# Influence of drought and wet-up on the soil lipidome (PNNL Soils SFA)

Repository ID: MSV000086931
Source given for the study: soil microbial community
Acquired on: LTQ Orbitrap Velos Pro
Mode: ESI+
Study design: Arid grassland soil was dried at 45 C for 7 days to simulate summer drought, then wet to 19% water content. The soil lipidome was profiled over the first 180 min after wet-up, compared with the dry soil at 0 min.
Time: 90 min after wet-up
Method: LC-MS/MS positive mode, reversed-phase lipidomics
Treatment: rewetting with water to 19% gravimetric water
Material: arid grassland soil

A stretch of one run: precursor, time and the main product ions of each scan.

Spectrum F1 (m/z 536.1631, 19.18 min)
281.050	999
415.036	401
299.061	380
149.045	269
147.065	220
341.017	158
326.965	141
221.084	118
344.976	86
223.063	84
359.027	57

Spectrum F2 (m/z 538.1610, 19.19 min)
283.047	999
281.050	882
417.034	695
149.044	455
147.065	391
301.058	380
282.051	372
299.061	335
343.014	215
328.962	201
221.084	151
300.061	143
151.041	137
416.035	123
346.973	109
223.067	108
415.034	100
149.062	94
341.017	93
326.964	87
361.025	74
344.975	61
342.017	61
225.059	58
327.965	56
150.043	53
148.064	47

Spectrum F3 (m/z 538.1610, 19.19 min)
521.071	999
505.112	397
282.978	116
281.027	74

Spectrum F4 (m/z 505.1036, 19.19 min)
149.044	999
283.047	862
147.065	818
281.050	753
417.033	545
328.962	472
346.972	384
151.041	340
301.058	315
282.050	314
343.014	263
299.061	246
326.963	238
221.084	237
149.062	221
223.080	145
150.043	137
300.061	133
344.975	124
327.966	123
148.064	108
341.017	106
361.028	92
345.975	79
222.085	77
416.033	75
342.016	73
262.252	62

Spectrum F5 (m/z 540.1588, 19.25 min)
283.047	999
419.031	576
301.057	363
285.044	359
284.048	340
149.044	280
281.050	272
147.065	256
282.050	252
151.041	233
417.034	189
418.032	176
149.062	173
303.056	170
302.059	140
328.961	116
330.959	115
300.061	111
345.013	110
343.014	106
299.060	99
223.079	97
221.084	80
150.043	67
225.060	66
348.969	65
148.064	64
344.015	56

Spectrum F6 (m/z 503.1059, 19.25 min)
281.050	999
149.044	683
147.065	557
415.036	453
326.965	377
299.061	370
221.084	276
341.017	257
344.975	232
359.028	76
239.094	47

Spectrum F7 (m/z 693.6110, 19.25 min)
693.613	999
352.284	279
184.073	126
411.357	65
116.070	48
353.287	29
366.300	19
370.294	16
380.315	15
185.077	15
237.221	13

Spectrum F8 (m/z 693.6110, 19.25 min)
352.290	999
411.371	211
184.014	158
353.262	87
366.273	86
675.653	82
380.341	61
370.272	60
634.548	55

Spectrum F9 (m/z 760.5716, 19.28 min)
184.073	999
185.076	243
186.077	97
500.394	52

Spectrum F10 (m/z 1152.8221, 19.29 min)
661.374	999
643.378	506
1134.840	212
675.430	167
657.427	80
1152.834	76
625.358	56
987.820	49

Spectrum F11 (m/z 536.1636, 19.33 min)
281.050	999
415.036	392
299.061	368
149.044	280
147.065	234
341.017	149
326.965	133
221.084	126
223.063	84
344.976	82
359.027	62
263.256	55
262.252	41

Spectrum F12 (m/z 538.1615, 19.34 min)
283.047	999
281.050	923
417.033	718
149.044	454
282.051	425
301.058	388
147.065	381
299.061	353
343.014	210
328.962	203
300.061	158
221.084	140
346.973	130
223.065	128
151.041	120
415.036	111
416.035	103
149.062	99
341.015	83
361.026	76
326.963	75
342.018	64
150.043	49
327.965	48
344.975	46
505.102	43

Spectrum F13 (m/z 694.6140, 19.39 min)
694.616	999
352.284	153
350.268	105
184.073	104
380.316	87
366.300	80
116.070	73
353.287	52
351.272	35
411.357	33
381.319	33
367.303	31
185.077	29
409.342	22
439.389	20
425.373	15
412.361	15
186.078	11
370.294	10
410.344	10
440.393	9
426.377	8
237.221	7

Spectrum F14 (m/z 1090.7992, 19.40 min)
1090.902	999
1090.185	401

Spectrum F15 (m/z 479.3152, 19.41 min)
461.414	999
447.421	364
443.439	178
462.411	174
460.528	123
423.393	62
395.352	50
465.361	48
444.518	41

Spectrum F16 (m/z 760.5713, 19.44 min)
184.073	999
185.076	239
186.077	90
498.378	60
500.394	55
496.362	48

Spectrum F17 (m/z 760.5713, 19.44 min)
184.030	999
185.007	247
498.428	243
500.421	222
742.734	210
496.409	178
536.437	129
480.421	88
482.408	85
186.006	84
635.626	83
478.382	78
702.779	46

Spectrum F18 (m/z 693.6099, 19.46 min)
693.612	999
184.073	257
350.268	182
409.341	47
116.070	46
380.315	45
366.299	38
352.283	37
185.076	37
351.271	13
368.278	12
439.388	11

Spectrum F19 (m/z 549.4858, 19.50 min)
481.314	999
531.506	587
237.182	247
239.168	150
425.344	141
341.254	100
413.318	98
357.190	80
530.528	77
493.419	71
219.185	69
293.323	69
475.524	60
532.564	57
465.488	50
299.338	49
123.148	45
513.591	45
135.136	42
137.120	40

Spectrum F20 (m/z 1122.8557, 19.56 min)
719.719	999
751.722	825
783.707	424
687.664	399
1104.930	333
669.634	197
733.729	97
765.807	93
1105.754	53
559.397	52

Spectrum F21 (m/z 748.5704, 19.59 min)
184.073	999
185.076	240
186.077	101
706.652	51

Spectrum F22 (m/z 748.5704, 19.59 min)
184.005	999
730.705	532
706.720	386
185.026	299
486.432	173
498.422	161
593.608	125
186.027	111
729.742	79
688.723	65
468.440	62
480.389	55
705.700	45

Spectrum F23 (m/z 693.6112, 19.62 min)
350.277	999
675.650	391
380.325	302
538.563	230
409.387	219
184.027	218
366.316	151
352.288	140
674.753	132
552.638	111
351.276	101
368.357	70
634.610	64
439.460	57
399.438	45

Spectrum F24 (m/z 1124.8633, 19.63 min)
1106.978	999
721.695	746
1088.948	598
753.664	572
720.637	569
785.934	362
689.832	349
688.862	347
752.724	330
719.317	241
1092.798	153
1089.975	147
561.340	100
751.902	99
671.841	96
662.608	92
703.716	91
784.705	89
1107.949	86
767.902	83
685.758	82
1064.893	77
652.670	75
1056.610	73
1010.486	72
1074.846	72
671.007	67
766.852	65

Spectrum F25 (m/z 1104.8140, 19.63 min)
1104.891	999
1104.126	140

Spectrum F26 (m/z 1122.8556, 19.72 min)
751.682	999
719.611	826
783.657	721
1104.879	579
687.565	529
669.795	323
643.479	278
661.478	166
559.446	141
765.879	130
558.447	125
968.359	89
1106.054	87
1087.149	85
733.845	82
1059.025	75
1090.953	64
1053.795	63
676.459	61
535.505	51
950.937	49
960.986	47
845.028	46
670.691	46
749.571	44
701.354	43
1063.048	43

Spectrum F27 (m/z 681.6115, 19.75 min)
338.299	999
397.417	224
663.707	186
366.340	106
339.290	91
356.318	67
380.359	59
622.639	52
645.806	49
662.723	45

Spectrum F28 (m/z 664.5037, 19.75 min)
136.061	999
664.503	658
137.065	250

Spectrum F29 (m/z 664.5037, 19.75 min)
135.964	999
646.655	592
136.979	340
608.375	134
591.592	102
645.670	102
628.579	55
509.612	49
282.224	43

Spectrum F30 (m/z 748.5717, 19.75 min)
184.073	999
185.076	250
186.077	96
498.377	56

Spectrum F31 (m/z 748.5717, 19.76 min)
184.018	999
498.395	333
184.971	303
730.655	213
486.384	144
185.960	111
468.392	92
480.436	89
568.562	64
586.536	56

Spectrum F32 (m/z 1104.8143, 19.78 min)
1104.878	999
1104.111	193

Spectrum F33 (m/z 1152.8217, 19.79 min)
661.404	999
643.362	547
1134.914	270
625.453	71
592.403	47
987.895	43

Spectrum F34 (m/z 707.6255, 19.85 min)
707.628	999
366.299	304
184.073	101
425.373	72
116.070	48
367.302	46
384.310	18
185.077	14
426.376	13

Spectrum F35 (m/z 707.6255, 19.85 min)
366.313	999
425.400	220
184.058	213
689.665	76
367.294	75
384.323	58
648.661	43

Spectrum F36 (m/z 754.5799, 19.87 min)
184.073	999
736.682	352
722.665	160
704.649	83
326.341	78
718.667	60

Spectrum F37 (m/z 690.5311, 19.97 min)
164.047	999
549.517	977
672.655	214
617.494	162
671.739	62

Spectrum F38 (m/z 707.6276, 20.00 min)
366.331	999
425.427	208
367.331	155
689.721	85
378.322	83
166.033	81
377.314	81
406.358	74
384.333	58
648.716	46
426.404	45

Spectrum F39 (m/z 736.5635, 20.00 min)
556.536	999
500.430	957
472.397	732
538.540	602
574.516	371
482.405	332
454.372	310
558.556	244
368.386	212
184.004	176
501.430	150
369.383	134
473.432	118
276.224	95
718.644	91
394.263	88
483.417	72
259.296	68
280.241	66
455.365	53
236.055	43
185.127	40

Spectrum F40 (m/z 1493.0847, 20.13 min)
1318.086	999
1317.072	868

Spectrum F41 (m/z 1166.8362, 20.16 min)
661.381	999
643.397	531
1148.863	220
625.365	81
675.430	76
592.446	46
1001.703	41

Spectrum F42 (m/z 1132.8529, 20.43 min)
627.433	999
609.404	390
1115.049	182
591.509	70
1001.865	56

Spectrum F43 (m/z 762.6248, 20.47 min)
500.433	999
498.446	747
482.446	348
480.437	346
184.033	124
744.744	119
501.423	107
499.465	88
720.725	70
481.487	45
607.610	41
743.710	41

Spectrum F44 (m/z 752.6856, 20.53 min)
735.737	999
717.730	267
425.426	144
734.765	100
495.483	79

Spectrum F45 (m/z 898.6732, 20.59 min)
336.122	999
354.130	435
880.717	190
232.030	49
607.332	46

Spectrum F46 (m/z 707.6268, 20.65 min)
366.300	999
425.392	222
689.680	113
367.298	109
352.305	95
552.548	93
184.024	87
384.300	49
688.747	45
648.642	41

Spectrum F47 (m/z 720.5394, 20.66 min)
166.072	999
720.537	449
184.073	145
470.383	54

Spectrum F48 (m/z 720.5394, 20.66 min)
166.022	999
702.661	648
579.600	505
470.429	439
565.581	434
184.030	276
701.683	230
564.601	180
551.539	142
578.599	131
148.956	100
456.466	68
703.647	67
684.690	63
380.392	62
563.795	56
688.701	52
633.565	51
324.270	50
662.638	49
660.509	49
577.749	47

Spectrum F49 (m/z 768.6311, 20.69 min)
768.635	999
500.393	588
184.073	196
504.388	133
736.606	91
236.149	86
482.383	71
454.352	54
487.373	36

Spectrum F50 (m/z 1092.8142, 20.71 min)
1092.942	999
1092.295	552

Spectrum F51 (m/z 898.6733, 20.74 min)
336.105	999
354.102	419
880.708	211
607.343	99
898.678	93
232.032	58
